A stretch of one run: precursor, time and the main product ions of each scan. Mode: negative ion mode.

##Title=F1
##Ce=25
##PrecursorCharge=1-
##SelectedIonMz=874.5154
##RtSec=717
idx          M/Z          Intensity
1            112.9848     6
2            255.2338     4
3            275.3179     3
4            279.9905     7
5            281.2502     40
6            283.2652     10
7            298.0014     23
8            399.1513     3
9            411.2087     17
10           413.2247     7
11           546.6907     3
12           562.2476     15
13           564.2634     28
14           718.3150     3
15           744.5565     4
16           824.6052     4
17           831.1541     4
18           874.5158     100
$$$$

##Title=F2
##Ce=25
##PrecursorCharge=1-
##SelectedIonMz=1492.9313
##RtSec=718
idx          M/Z          Intensity
1            87.0080      74
2            100.0396     9
3            101.0237     15
4            109.0280     7
5            113.0238     13
6            126.0553     6
7            138.0564     7
8            142.0507     12
9            143.0360     8
10           277.2654     7
11           281.2493     100
12           282.2530     61
13           283.2610     42
14           284.2682     28
15           285.2695     10
16           290.0893     98
17           301.9810     6
18           745.5568     30
19           746.5707     37
20           768.3237     9
21           1394.3018    8
22           1492.9125    26
$$$$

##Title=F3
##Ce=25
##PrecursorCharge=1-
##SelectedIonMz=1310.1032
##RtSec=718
idx          M/Z          Intensity
1            140.0118     7
2            188.9011     5
3            281.2498     100
4            283.2644     28
5            579.2783     5
6            586.2487     5
7            744.5588     35
8            815.1319     5
9            1070.0074    5
$$$$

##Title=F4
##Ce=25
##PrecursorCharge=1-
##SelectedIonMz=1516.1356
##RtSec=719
idx          M/Z          Intensity
1            281.2498     100
2            282.2530     6
3            283.2648     18
4            309.2812     28
5            480.3148     4
6            744.5578     21
7            770.5750     22
$$$$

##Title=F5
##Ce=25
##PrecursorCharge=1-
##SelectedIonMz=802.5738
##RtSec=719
idx          M/Z          Intensity
1            253.2190     17
2            255.2339     7
3            267.2347     6
4            279.2336     10
5            281.2497     100
6            283.2663     22
7            295.2658     5
8            301.9464     7
9            311.2770     12
10           329.2514     14
11           355.2661     81
12           464.3180     12
13           480.3115     4
14           490.3391     5
15           742.5779     22
16           744.5615     13
17           802.5754     26
$$$$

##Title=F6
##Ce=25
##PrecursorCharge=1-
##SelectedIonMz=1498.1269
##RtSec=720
idx          M/Z          Intensity
1            281.2495     100
2            283.2651     34
3            301.9005     18
4            305.2493     80
5            307.2650     7
6            333.2821     29
7            464.3204     12
8            480.3161     9
9            565.0333     5
10           744.5620     40
11           752.5674     37
12           759.0309     5
13           1483.9960    7
$$$$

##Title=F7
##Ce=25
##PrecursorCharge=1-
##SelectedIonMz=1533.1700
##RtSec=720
idx          M/Z          Intensity
1            281.2498     100
2            282.2532     31
3            283.2658     30
4            284.2694     9
5            480.3117     6
6            744.5558     26
7            745.5615     25
$$$$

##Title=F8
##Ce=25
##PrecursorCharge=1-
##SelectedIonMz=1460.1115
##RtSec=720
idx          M/Z          Intensity
1            255.2341     5
2            267.2340     7
3            281.2498     100
4            283.2647     20
5            295.2655     18
6            480.3140     5
7            714.5468     19
8            744.5590     29
$$$$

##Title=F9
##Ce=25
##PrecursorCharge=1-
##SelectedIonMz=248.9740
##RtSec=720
idx          M/Z          Intensity
1            225.1685     1
2            248.9741     100
$$$$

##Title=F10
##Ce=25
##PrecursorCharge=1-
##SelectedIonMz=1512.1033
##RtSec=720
idx          M/Z          Intensity
1            281.2496     100
2            283.2654     33
3            744.5580     31
$$$$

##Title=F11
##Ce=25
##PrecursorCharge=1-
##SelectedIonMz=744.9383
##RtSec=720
idx          M/Z          Intensity
1            281.2497     100
2            282.2532     13
3            283.2653     30
4            284.2686     4
5            480.3122     4
$$$$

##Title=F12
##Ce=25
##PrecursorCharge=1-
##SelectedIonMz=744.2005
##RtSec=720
idx          M/Z          Intensity
1            281.2496     100
2            283.2653     32
3            480.3121     4
$$$$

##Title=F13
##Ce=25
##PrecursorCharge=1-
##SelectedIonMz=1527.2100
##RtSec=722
idx          M/Z          Intensity
1            281.2498     100
2            282.2527     23
3            283.2656     31
4            284.2675     6
5            301.9467     7
6            744.5587     25
7            745.5601     26
$$$$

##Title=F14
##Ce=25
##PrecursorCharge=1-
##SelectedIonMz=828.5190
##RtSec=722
idx          M/Z          Intensity
1            89.0236      11
2            101.0237     13
3            119.0338     9
4            121.9933     5
5            129.8252     5
6            132.0191     4
7            189.9772     5
8            212.0189     5
9            281.2498     100
10           283.2656     27
11           293.2495     31
12           307.2665     14
13           321.2812     7
14           392.7863     5
15           620.5894     10
16           729.6596     6
17           744.5621     17
18           768.5947     14
19           782.6462     19
$$$$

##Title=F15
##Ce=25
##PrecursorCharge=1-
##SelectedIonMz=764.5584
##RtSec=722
idx          M/Z          Intensity
1            255.2344     14
2            259.2440     8
3            303.2340     100
4            317.2498     6
5            478.3342     13
6            704.5569     6
7            764.5609     19
$$$$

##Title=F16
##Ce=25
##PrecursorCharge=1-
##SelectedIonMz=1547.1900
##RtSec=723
idx          M/Z          Intensity
1            98.9221      5
2            105.3824     5
3            155.8333     5
4            179.3360     4
5            227.8836     4
6            281.2497     100
7            281.2814     4
8            282.2529     29
9            283.2642     27
10           284.2697     9
11           287.4966     5
12           301.9472     11
13           744.5530     27
14           745.5541     22
15           934.7670     5
16           1118.9523    5
$$$$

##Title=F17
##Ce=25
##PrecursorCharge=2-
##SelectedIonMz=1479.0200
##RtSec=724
idx          M/Z          Intensity
1            124.7158     8
2            158.3803     7
3            179.6462     7
4            281.2496     87
5            282.2538     10
6            283.2665     25
7            290.0883     17
8            316.2554     9
9            382.1743     8
10           543.0569     8
11           576.0936     8
12           613.8901     8
13           744.5567     100
14           745.5639     43
15           1466.8733    10
16           1821.6458    9
17           2696.3716    9
18           2708.1467    11
$$$$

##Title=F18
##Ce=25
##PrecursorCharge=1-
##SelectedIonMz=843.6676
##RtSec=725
idx          M/Z          Intensity
1            78.9582      8
2            168.0429     20
3            783.6417     100
$$$$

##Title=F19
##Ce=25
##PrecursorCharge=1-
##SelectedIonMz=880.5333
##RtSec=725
idx          M/Z          Intensity
1            112.9850     5
2            119.0855     4
3            281.2498     100
4            283.2659     27
5            629.9049     4
6            744.5556     58
7            812.5520     6
8            834.5253     7
$$$$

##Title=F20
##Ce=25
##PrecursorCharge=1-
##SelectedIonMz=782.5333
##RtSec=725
idx          M/Z          Intensity
1            267.2338     8
2            281.2496     22
3            283.2653     36
4            305.2502     14
5            319.2654     100
6            714.5483     10
$$$$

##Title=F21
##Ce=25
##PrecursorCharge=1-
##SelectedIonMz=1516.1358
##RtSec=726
idx          M/Z          Intensity
1            281.2496     100
2            283.2652     21
3            309.2809     17
4            744.5598     24
5            770.5715     16
$$$$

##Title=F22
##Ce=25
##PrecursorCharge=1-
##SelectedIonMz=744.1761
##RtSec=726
idx          M/Z          Intensity
1            281.2496     100
2            283.2653     32
3            480.3119     4
$$$$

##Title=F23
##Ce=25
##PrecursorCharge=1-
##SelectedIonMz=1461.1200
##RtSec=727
idx          M/Z          Intensity
1            140.0113     5
2            152.8313     5
3            267.2337     18
4            268.2377     5
5            281.2497     100
6            281.2826     8
7            282.2523     24
8            283.2654     28
9            284.2694     5
10           285.2183     5
11           295.2647     7
12           714.5482     13
13           715.5534     13
14           744.5570     24
15           745.5615     15
$$$$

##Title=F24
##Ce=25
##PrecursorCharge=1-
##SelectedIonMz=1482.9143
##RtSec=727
idx          M/Z          Intensity
1            75.0087      30
2            87.0077      37
3            136.1090     30
4            281.2511     100
5            282.2518     32
6            306.0841     61
7            405.3983     25
8            409.3102     29
9            878.4760     31
10           1040.5126    35
$$$$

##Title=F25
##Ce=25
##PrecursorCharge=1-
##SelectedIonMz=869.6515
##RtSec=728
idx          M/Z          Intensity
1            112.9850     21
2            289.1991     11
3            314.3892     11
4            331.2657     100
5            332.2694     78
6            337.3084     12
7            480.6798     13
8            601.5922     13
9            655.6234     14
10           809.6351     95
$$$$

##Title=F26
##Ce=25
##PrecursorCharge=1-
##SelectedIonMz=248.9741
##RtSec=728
idx          M/Z          Intensity
1            81.0090      1
2            112.9847     2
3            248.9740     100
$$$$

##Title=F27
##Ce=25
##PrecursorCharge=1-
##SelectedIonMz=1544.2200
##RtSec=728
idx          M/Z          Intensity
1            281.2497     100
2            282.2531     26
3            283.2651     34
4            284.2678     7
5            744.5584     30
6            745.5618     25
$$$$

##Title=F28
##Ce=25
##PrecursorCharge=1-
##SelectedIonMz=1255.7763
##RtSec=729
idx          M/Z          Intensity
1            79.9864      1
2            96.9591      3
3            848.0247     1
4            1117.0361    1
5            1255.7764    100
$$$$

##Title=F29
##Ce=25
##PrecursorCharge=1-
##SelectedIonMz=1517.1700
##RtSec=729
idx          M/Z          Intensity
1            281.2495     100
2            282.2210     5
3            282.2529     25
4            283.2650     28
5            284.2696     8
6            307.2659     6
7            309.2796     4
8            480.3099     5
9            744.5585     27
10           745.5670     22
11           770.5745     5
12           771.5809     7
13           898.1075     4
$$$$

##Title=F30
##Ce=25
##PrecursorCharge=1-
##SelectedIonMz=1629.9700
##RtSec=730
idx          M/Z          Intensity
1            79.0935      12
2            87.0079      61
3            89.0240      13
4            112.9849     16
5            174.0267     13
6            290.0894     100
7            385.1214     12
8            490.6187     12
9            798.6314     13
10           940.4492     12
$$$$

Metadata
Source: Homo sapiens
Mass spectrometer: ABI Sciex 6600 TripleTOF
Study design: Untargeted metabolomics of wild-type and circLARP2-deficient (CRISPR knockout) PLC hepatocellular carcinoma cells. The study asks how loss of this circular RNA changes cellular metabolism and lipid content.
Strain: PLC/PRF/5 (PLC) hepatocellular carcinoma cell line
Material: Cultured cells
Genotype: wild type
Sample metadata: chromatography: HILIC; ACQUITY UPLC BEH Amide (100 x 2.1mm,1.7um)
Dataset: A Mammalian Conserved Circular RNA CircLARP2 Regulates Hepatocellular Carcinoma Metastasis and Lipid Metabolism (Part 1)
